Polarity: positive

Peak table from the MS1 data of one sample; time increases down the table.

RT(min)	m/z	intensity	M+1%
1.57	307.082	2.3e1	-
1.57	406.145	2.2e1	-
1.57	143.964	1.6e1	-
1.57	391.009	7.1e0	-
1.58	263.957	3.9e1	-
1.58	229.156	3.5e1	-
1.58	314.973	1.0e1	-
1.59	143.956	1.9e1	-
1.59	188.098	1.2e1	-
1.59	322.075	1.2e1	-
1.60	158.968	3.7e1	-
1.60	130.964	3.2e1	-
1.60	544.145	2.2e1	-
1.60	169.011	1.3e1	-
1.60	145.925	1.1e1	-
1.62	104.109	1.3e1	-
1.62	154.962	6.1e0	-
1.63	130.050	2.6e1	-
1.63	348.068	2.3e1	-
1.63	117.940	1.5e1	-
1.64	261.052	9.1e0	-
1.65	153.039	1.8e1	-
1.66	211.963	1.9e1	-
1.67	322.082	9.1e0	-
1.67	228.967	4.7e1	-
1.67	130.011	8.1e0	-
1.70	127.035	9.7e0	-
1.70	193.930	7.1e0	-
1.70	381.081	7.1e0	-
1.71	170.084	1.8e1	-
1.71	139.010	1.3e1	-
1.75	143.957	2.2e1	-
1.76	114.976	1.3e1	-
1.76	145.960	8.5e0	-
1.77	145.936	2.0e1	-
1.79	484.114	1.0e1	-
1.80	121.067	3.4e1	-
1.81	121.062	2.8e1	-
1.82	613.162	2.4e1	-
1.82	290.565	1.2e1	-
1.82	139.966	6.9e0	-
1.83	114.971	1.5e1	-
1.84	344.001	1.9e1	-
1.84	229.159	4.1e1	-
1.85	229.154	3.4e1	-
1.85	184.975	1.2e1	-
1.85	115.971	7.1e0	-
1.86	205.032	2.0e1	-
1.86	139.983	7.1e0	-
1.89	130.052	4.5e1	-
1.89	119.048	4.4e1	-
1.89	666.069	4.3e1	-
1.89	539.127	1.0e1	-
1.89	289.969	3.8e1	-
1.89	217.955	3.8e1	-
1.89	298.566	2.9e1	-
1.89	219.134	2.0e1	-
1.89	308.580	1.9e1	-
1.89	275.019	1.8e1	-
1.90	152.058	4.4e1	-
1.90	381.095	1.4e1	-
1.90	121.069	7.6e0	-
1.91	279.096	1.3e1	-
1.92	229.150	2.6e1	-
1.92	260.158	2.5e1	-
1.92	116.066	1.1e1	-
1.93	128.954	3.3e1	-
1.94	130.004	6.1e0	-
1.95	170.047	3.1e1	-
1.95	205.038	2.7e1	-
1.95	202.957	9.7e0	-
1.96	133.107	5.1e1	-
1.97	281.054	6.8e0	-
2.00	219.136	2.4e1	-
2.00	121.067	1.3e1	-
2.00	636.082	9.3e0	-
2.00	141.959	4.6e1	-
2.00	307.083	2.5e1	-
2.01	241.161	2.7e1	-
2.02	111.021	1.5e1	-
2.02	112.959	1.0e1	-
2.03	233.149	4.2e1	-
2.08	115.967	2.0e1	-
2.08	126.957	9.1e0	-
2.08	137.046	6.1e0	-
2.10	102.016	8.4e0	-
2.10	202.950	7.1e0	-
2.11	348.075	1.0e1	-
2.11	117.934	8.1e0	-
2.12	130.053	8.1e0	-
2.13	171.019	7.1e0	-
2.14	111.024	1.8e1	-
2.15	241.154	1.4e1	-
2.16	143.962	1.5e1	-
2.16	111.976	8.5e0	-
2.17	193.934	6.1e0	-
2.18	100.508	7.1e0	-
2.20	111.019	1.7e1	-
2.21	143.034	6.1e0	-
2.22	111.984	1.2e1	-
